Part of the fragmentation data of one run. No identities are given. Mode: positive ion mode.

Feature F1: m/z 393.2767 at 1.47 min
141.1409 6
169.1361 14
170.1366 7
183.1452 11
197.1303 100
198.1385 8
211.1535 8
250.0181 7
261.1310 10
262.1167 7
282.1905 11
329.1123 6
335.0924 9
336.0805 7

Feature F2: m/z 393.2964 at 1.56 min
121.0648 6
139.0587 3
139.1307 3
155.1554 3
183.1494 18
209.1275 4
211.1469 100
212.1512 7
245.0262 3
261.1184 3
285.0780 3
307.1354 3
347.1134 4
393.2975 13

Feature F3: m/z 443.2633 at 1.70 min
211.1437 35
212.1536 12
230.0825 8
232.0949 9
233.1283 100
234.1263 19
235.1278 7
237.0431 6
249.1217 6
251.1295 10
257.1278 7
299.1076 6
303.1264 16
344.1993 14

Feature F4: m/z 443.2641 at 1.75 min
164.0663 5
188.0604 5
211.1473 23
232.0997 7
233.1297 100
234.1265 12
235.1025 5
248.1275 8
249.1129 6
251.1401 20
285.1075 5
303.1343 7
337.1946 9
344.1940 13

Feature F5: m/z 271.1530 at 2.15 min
94.0402 9
123.0636 28
124.0686 8
130.0682 9
136.0573 11
137.0744 10
138.0789 15
148.0640 8
165.0876 100
166.0896 13
195.1084 9
242.1250 10
253.1154 11
269.1308 11

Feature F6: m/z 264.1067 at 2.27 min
133.0608 12
136.0783 10
167.0608 14
194.0748 11
205.0752 17
206.0861 100
207.0900 28
219.0947 38
220.0875 10
235.0878 12
236.1059 10
247.0898 42
261.1681 12
262.0980 13

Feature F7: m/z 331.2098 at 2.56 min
105.0577 1
149.0685 1
163.0735 38
164.0791 3
165.0835 3
177.0829 6
195.1016 3
209.1148 3
210.0431 2
225.1005 2
257.0968 2
262.1479 1
329.1877 3
331.2130 100

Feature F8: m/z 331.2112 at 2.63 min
163.0747 100
164.0648 6
165.0811 8
177.0877 8
209.1090 4
230.0528 3
239.1215 7
240.1033 4
256.0789 3
267.1322 3
268.1535 4
292.1051 4
329.1946 7
331.2097 76

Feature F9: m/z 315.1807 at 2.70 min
96.0542 4
163.0737 100
164.0723 10
165.0877 9
177.0890 20
179.0985 2
194.0113 2
195.1021 2
209.1163 3
223.0887 3
286.2029 2
298.1673 3

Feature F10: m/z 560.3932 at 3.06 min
165.0857 5
187.1479 3
207.1045 6
253.0683 3
254.0669 3
315.1865 4
383.0135 4
393.2906 4
394.3046 3
445.7919 4
499.2780 3
517.1661 3
558.3754 11
560.3928 100

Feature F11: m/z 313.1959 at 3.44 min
167.0606 13
185.0727 10
187.0400 3
213.0653 5
227.0279 3
252.0851 3
268.1079 3
269.0884 3
271.1532 11
295.1026 2
298.0481 6
298.1931 3
311.1616 3
313.1992 100

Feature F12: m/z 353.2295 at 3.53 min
119.0807 4
211.0665 4
213.0963 3
227.0776 5
229.0739 12
231.0894 5
243.0980 4
245.0607 3
247.0902 8
259.1193 5
269.1097 4
333.1769 6
351.1925 19
353.2321 100

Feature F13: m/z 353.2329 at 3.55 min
211.0663 8
212.0661 3
227.0804 3
229.0773 8
247.0911 9
259.1164 3
269.1044 4
275.1124 3
277.2183 3
287.1190 5
333.1774 8
334.1747 4
351.2001 23
353.2295 100

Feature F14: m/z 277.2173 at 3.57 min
91.0521 2
178.0630 3
204.0732 3
205.0776 100
206.0804 9
233.0717 63
234.0703 5
251.0806 21
252.0798 3
261.0646 3

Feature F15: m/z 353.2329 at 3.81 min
117.0643 2
203.0765 2
211.0635 6
217.0701 2
229.0768 3
230.0728 4
247.0879 11
248.0988 3
257.0839 4
258.0768 4
277.0918 2
333.1818 5
351.1944 12
353.2314 100

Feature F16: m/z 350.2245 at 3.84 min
109.1017 46
137.0909 16
155.1125 14
189.1106 14
193.1007 28
207.1027 29
211.0692 38
229.0773 55
230.0750 16
247.0851 100
248.0823 28
257.0869 22
258.0757 15
333.1677 17

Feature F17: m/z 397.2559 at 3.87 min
155.0818 2
219.0869 3
230.0878 2
238.1214 3
255.1410 4
273.1154 3
274.1451 3
281.1501 3
283.1547 3
377.2198 3
394.2176 5
394.3074 6
395.2413 17
397.2558 100

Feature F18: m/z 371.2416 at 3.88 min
101.0563 3
105.0706 5
129.0542 3
185.0719 2
236.1008 4
237.1066 2
247.0876 2
251.0883 2
266.1273 4
276.1034 1
329.1940 11
330.1955 2
369.2014 2
371.2414 100

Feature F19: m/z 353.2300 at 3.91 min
121.0872 5
140.0343 7
143.0902 5
147.0877 7
158.0765 6
193.0874 8
195.0742 8
207.0982 6
223.0429 6
247.0840 18
247.2246 5
336.2444 6
351.2127 17
353.2313 100

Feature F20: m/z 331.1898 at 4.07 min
88.0418 11
102.0871 12
163.0751 28
164.0671 6
177.0893 100
178.0908 14
207.0984 28
208.1054 6
209.1209 7
239.1303 8
244.2654 61
245.2680 13
305.0746 9
329.1892 9

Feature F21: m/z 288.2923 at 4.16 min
93.0656 1
102.0879 12
119.0947 1
120.1018 10
129.0677 1
131.0524 2
186.0972 1
200.1158 2
242.1590 2
242.2536 1
244.2696 8
245.2637 2
249.1055 2
288.2913 100

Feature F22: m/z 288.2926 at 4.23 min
102.0626 6
105.0661 10
121.1020 9
131.0962 8
135.0655 6
161.0968 7
171.0051 7
184.1153 13
231.0767 10
240.1444 9
259.1619 6
273.0577 11
273.1800 9
288.2942 100

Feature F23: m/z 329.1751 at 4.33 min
98.9848 18
163.0730 91
164.0752 7
177.0902 100
178.0899 9
193.0952 15
207.0991 41
209.1154 50
239.1273 64
240.1313 8
275.2005 9
293.2106 12
294.2043 8
327.1078 12

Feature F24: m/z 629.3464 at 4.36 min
177.0898 100
178.0880 14
207.0969 45
208.0969 19
253.1384 14
283.1528 50
284.1598 13
313.1454 5
364.1296 5
368.3744 5
377.2358 7
379.2180 5
472.1175 5
532.2907 5

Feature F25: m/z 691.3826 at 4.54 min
163.0719 9
177.0913 100
178.0868 12
207.0992 80
208.1045 15
253.1446 16
283.1532 67
284.1544 18
359.2228 8
367.1664 7
369.1817 8
377.2251 9
379.2362 10
381.2731 13

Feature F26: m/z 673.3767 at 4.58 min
177.0895 100
178.0901 10
207.1000 52
208.1038 7
253.1393 9
283.1525 25
284.1530 4
329.1922 4

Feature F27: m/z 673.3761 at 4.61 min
177.0901 100
178.0871 9
193.1151 6
207.0987 66
208.1028 8
253.1444 11
283.1586 46
284.1512 17
329.1776 9
330.1996 6
359.2014 7
360.2373 7
363.1487 7
397.2128 7

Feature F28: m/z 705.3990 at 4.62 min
177.0896 100
178.0930 13
207.1013 64
208.1012 8
253.1439 9
283.1522 51
284.1572 10
329.1960 4
335.2066 2

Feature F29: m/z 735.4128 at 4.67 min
177.0905 100
178.0909 9
207.1009 62
208.1028 8
253.1445 10
283.1530 33
284.1550 5
329.1939 3

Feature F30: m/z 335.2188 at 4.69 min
105.0663 7
177.0881 30
178.0906 6
207.1058 6
213.0902 6
229.0764 6
230.0557 8
247.0861 8
283.1749 5
294.2463 9
311.1732 6
314.8631 6
333.1959 10
335.2184 100

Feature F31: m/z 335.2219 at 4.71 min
119.0901 4
133.0633 5
145.0791 5
147.1093 4
165.0828 4
176.1475 10
211.0630 5
225.0734 5
229.0660 11
244.1056 5
247.0813 5
294.2448 6
317.1721 4
335.2200 100

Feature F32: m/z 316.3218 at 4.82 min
102.0891 7
109.1015 1
110.1013 1
120.1016 11
192.0900 1
240.2682 2
241.1801 1
255.1570 1
268.2551 2
270.2901 2
272.2970 8
286.2627 3
300.3027 1
316.3228 100

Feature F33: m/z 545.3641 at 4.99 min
187.1332 2
210.0932 2
232.0395 2
265.0957 2
293.1890 2
315.1810 2
333.2160 3
359.1891 2
449.3477 2
485.3309 3
503.3258 6
504.3110 5
542.3214 3
545.3636 100

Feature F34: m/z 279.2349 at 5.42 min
91.0513 17
93.0681 22
95.0834 100
96.0836 9
105.0673 16
107.0852 24
109.0999 30
119.0818 17
121.1008 10
123.1120 13
131.0823 24
135.1122 14
147.1121 8
173.1245 7

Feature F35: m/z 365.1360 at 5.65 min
91.0520 12
105.0616 10
107.0471 5
163.0697 5
185.0235 8
243.0989 5
271.1473 4
285.1675 6
327.2036 4
345.2098 9
365.1366 100

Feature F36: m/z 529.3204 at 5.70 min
102.0630 3
121.0613 4
133.0832 3
255.1412 3
283.1487 4
317.2104 7
318.2099 3
369.1884 4
371.1696 3
407.2159 6
526.3174 8
526.8121 7
527.3011 4
529.3181 100

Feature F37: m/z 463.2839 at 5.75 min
121.0824 3
163.0659 3
227.2081 5
288.1266 3
351.1816 8
378.2761 3
383.1275 4
419.1741 4
438.2580 3
451.2210 4
460.2783 16
460.7730 7
461.2874 6
463.2816 100

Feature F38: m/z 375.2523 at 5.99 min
102.0893 4
105.0685 3
111.0509 2
120.1060 7
249.1167 4
326.3439 2
327.3543 4
328.3741 2
356.2553 3
372.2458 3
372.3840 27
373.2424 3
373.3872 9
375.2518 100

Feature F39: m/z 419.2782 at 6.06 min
177.0963 4
223.1168 3
253.1429 3
293.1519 5
361.2413 3
415.1794 2
419.2765 100

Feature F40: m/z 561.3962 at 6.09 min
119.0904 4
121.0591 5
234.1511 5
283.2025 3
287.1443 8
304.0733 4
315.1608 3
321.2168 5
346.2164 4
481.2121 4
483.2953 4
559.3835 3
561.3945 100

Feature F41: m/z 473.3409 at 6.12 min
201.0972 1
225.0832 1
237.1060 1
269.1439 1
316.1485 1
381.1959 2
381.7183 1
407.2161 1
471.3455 1
473.3439 100

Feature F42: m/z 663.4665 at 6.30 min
133.0924 3
135.0854 4
177.0913 8
283.1549 3
291.2097 3
292.1406 3
373.2056 3
390.1140 3
393.2922 4
569.3389 4
621.1393 3
660.4014 3
661.4385 3
663.4646 100

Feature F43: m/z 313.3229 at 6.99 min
130.1539 5
145.1027 5
161.1052 5
270.2907 9
313.3239 100

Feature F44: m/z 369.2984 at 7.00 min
91.0530 8
95.0832 6
101.0561 10
105.0681 9
109.1008 7
121.1051 7
129.0624 7
135.1065 6
159.1122 6
173.1432 6
183.1850 7
313.2801 7
367.3313 9
369.2991 100

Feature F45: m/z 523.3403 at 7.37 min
97.0963 3
211.0956 8
267.1220 6
309.2812 7
310.2852 7
313.2728 5
314.2704 3
349.2079 2
423.3311 4
465.2427 12
466.2506 7
479.3427 2
520.3585 3
521.3098 100

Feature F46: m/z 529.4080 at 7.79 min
163.0733 100
164.0723 11
177.0890 32
179.1047 9
207.0970 11
209.1199 13
239.1277 14
283.1456 9
391.3139 14
392.3178 7
393.3024 6
421.3262 28
467.3564 7
527.3405 7

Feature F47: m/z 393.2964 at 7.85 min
108.0445 23
111.0395 5
149.0236 13
177.0986 11
199.1225 7
240.2766 7
267.1794 6
281.1736 6
391.3011 7
393.2967 100

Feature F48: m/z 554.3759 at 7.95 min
195.1183 4
205.0667 5
295.1627 4
313.2802 4
355.0663 3
521.2782 6
538.3099 5
551.3792 24
551.7130 20
552.0370 31
552.3734 43
552.6899 12
552.8630 7
554.3769 100

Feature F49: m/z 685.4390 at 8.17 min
263.2372 1
312.3509 1
325.6758 1
331.2027 1
345.2032 1
414.2361 1
495.2672 1
496.8181 1
511.3608 1
549.3931 1
681.9733 1
683.4503 3
683.7766 2
685.4369 100

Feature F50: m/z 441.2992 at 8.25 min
93.0720 2
109.1134 2
120.0989 3
163.0665 3
289.0855 3
315.1588 12
316.1596 7
422.4265 3
425.9024 3
438.3482 3
438.4958 4
439.3337 3
441.2990 100

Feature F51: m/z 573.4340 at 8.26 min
150.0793 5
177.0901 100
178.0917 11
193.1202 7
207.1014 28
208.1000 4
221.1126 4
223.1421 5
224.1361 5
253.1401 35
254.1424 5
283.1537 16
329.1970 21
571.4490 38

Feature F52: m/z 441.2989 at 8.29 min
315.1577 15
437.4730 4
438.4998 9
439.3416 3
439.4969 4
441.2956 100

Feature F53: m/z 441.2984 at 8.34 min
315.1581 23
316.1603 6
317.1602 2
423.4189 3
424.4287 8
437.4935 4
438.1595 2
438.4838 13
439.3598 4
439.4981 9
441.2984 100

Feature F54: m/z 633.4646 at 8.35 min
109.0958 1
142.0554 3
155.0664 3
156.0765 2
171.0633 2
214.1198 1
215.0887 1
243.1247 1
244.1272 1
259.1227 1
507.3255 1
617.8394 1
631.4372 3
633.4681 100

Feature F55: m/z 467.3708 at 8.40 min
181.0772 4
420.3850 2
425.3566 3
427.3290 3
464.4368 3
465.3690 42
467.3725 100

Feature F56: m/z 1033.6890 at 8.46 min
261.2285 3
289.2217 5
307.2234 4
347.2225 20
348.2235 4
387.2441 5
388.2480 5
681.4916 7
709.4645 43
710.4671 25
711.4677 8
1005.6706 4
1031.6306 5
1033.6920 100

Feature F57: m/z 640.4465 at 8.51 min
283.2704 2
287.2029 2
301.1992 2
371.2485 2
397.4242 3
403.2382 2
445.2867 2
453.1941 2
637.4052 2
637.5388 2
638.4493 3
640.4495 100

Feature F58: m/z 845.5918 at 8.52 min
177.0911 8
186.2221 18
187.2229 5
207.1019 9
283.1509 5
389.2474 3
397.4145 100
398.4207 29
399.4227 5
450.3477 3
627.4160 3
843.5658 26
844.0801 22
845.5853 33

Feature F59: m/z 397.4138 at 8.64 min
105.0658 2
130.1635 3
158.1899 2
186.2163 11
214.2621 3
242.2783 3
269.1844 2
270.3110 1
379.3254 2
394.3061 1
395.3062 2
397.4151 100

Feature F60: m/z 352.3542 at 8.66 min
123.1163 5
352.3543 100

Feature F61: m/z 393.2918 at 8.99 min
102.0975 7
177.0866 15
200.2018 52
228.2307 46
281.1742 27
393.2880 100

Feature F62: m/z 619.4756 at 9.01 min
274.9430 7
307.2066 10
313.2585 12
325.2118 7
363.2519 6
415.9709 7
475.3139 7
477.9691 10
539.9949 10
573.3503 8
616.5680 8
617.4198 8
617.9225 9
619.4761 100

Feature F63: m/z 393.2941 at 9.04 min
177.0914 16
200.2035 5
228.2275 9
281.1757 18
282.1853 11
325.2133 6
393.2946 100

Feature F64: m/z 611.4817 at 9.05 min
308.2957 1
585.7256 1
608.3732 1
608.7360 2
609.0677 7
609.4065 12
609.7464 8
611.4805 100

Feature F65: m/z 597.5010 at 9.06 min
310.3079 17
311.3147 28
327.3393 3
417.2363 5
594.5377 6
595.4705 7
597.5009 100

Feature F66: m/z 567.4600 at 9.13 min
282.2796 1
284.2909 1
367.2741 1
499.3706 1
500.3601 1
565.3259 1
565.4575 1
565.6707 1
567.4584 100

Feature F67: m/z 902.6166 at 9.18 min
215.1542 2
389.2614 2
425.4461 2
426.4511 2
787.2076 2
898.3653 6
898.6307 11
898.8753 8
899.1278 8
899.3544 2
899.6055 2
900.1217 2
900.6467 3
902.6208 100

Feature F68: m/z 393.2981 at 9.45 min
177.0994 9
253.1557 5
258.1176 5
281.1809 19
284.3020 5
393.2943 100

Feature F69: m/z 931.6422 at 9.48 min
215.1427 2
244.1751 3
264.1792 3
701.2621 2
702.1231 2
795.5276 2
850.3722 2
891.7915 2
912.9315 2
927.8583 3
929.1490 2
929.6829 4
929.9148 2
931.6393 100

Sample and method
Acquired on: micrOTOF-Q II
Study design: Marine actinomycete strains were grown alone and in co-culture, with lomovitacin-C and lymphostin standards and media controls, to study antibiotic production by microbial interactions. Runs were acquired on a micrOTOF-Q II.
Run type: medium control
Project: Marine Actinos including LomC and Lym standards
Keywords: marine actinomycetes, antibiotics, microbial coculture
MassIVE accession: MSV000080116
